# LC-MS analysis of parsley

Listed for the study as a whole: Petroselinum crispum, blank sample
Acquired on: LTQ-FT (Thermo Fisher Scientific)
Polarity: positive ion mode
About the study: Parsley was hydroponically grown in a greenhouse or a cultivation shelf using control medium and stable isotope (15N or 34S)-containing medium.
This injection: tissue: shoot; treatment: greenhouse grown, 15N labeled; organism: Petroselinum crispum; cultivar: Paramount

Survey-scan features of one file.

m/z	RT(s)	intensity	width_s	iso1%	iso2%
465.235	2178	3.2e4	18	-	-
644.318	2178	2.7e4	16	-	-
426.233	2178	2.6e4	24	-	-
297.169	2178	2.6e4	17	-	-
476.342	2178	1.7e4	21	-	-
434.243	2178	1.7e4	18	-	-
496.238	2181	1.4e5	25	-	-
543.271	2181	8.6e4	15	39	-
615.263	2181	7.0e4	15	-	-
381.175	2181	6.4e4	25	-	-
622.368	2181	5.0e4	15	-	-
882.415	2181	4.3e4	15	-	-
503.252	2181	3.3e4	16	-	-
295.139	2181	2.0e4	25	-	-
438.195	2181	1.3e4	24	-	-
349.184	2184	4.0e4	21	-	-
366.212	2184	3.9e4	26	-	-
163.101	2184	3.7e4	19	-	-
356.192	2184	3.1e4	16	-	-
487.228	2184	2.0e4	18	-	-
380.190	2184	1.6e4	42	-	-
365.157	2188	2.1e5	18	14	-
353.216	2188	3.2e4	15	-	-
523.202	2192	1.3e5	17	-	-
506.188	2192	4.3e4	55	-	-
491.213	2196	3.9e4	17	-	-
476.177	2201	1.3e5	28	-	-
526.250	2201	9.2e4	20	23	-
802.276	2201	9.0e4	20	40	-
389.217	2201	6.3e4	21	-	-
474.218	2201	5.0e4	24	-	-
281.131	2201	3.9e4	16	-	-
389.143	2201	2.3e4	17	-	-
219.123	2201	1.9e4	17	-	-
541.228	2205	1.3e5	16	-	-
483.226	2205	1.0e5	16	-	-
724.301	2205	7.6e4	27	-	-
418.228	2205	7.2e4	19	-	-
521.260	2205	6.6e4	16	-	-
707.274	2205	5.8e4	20	-	-
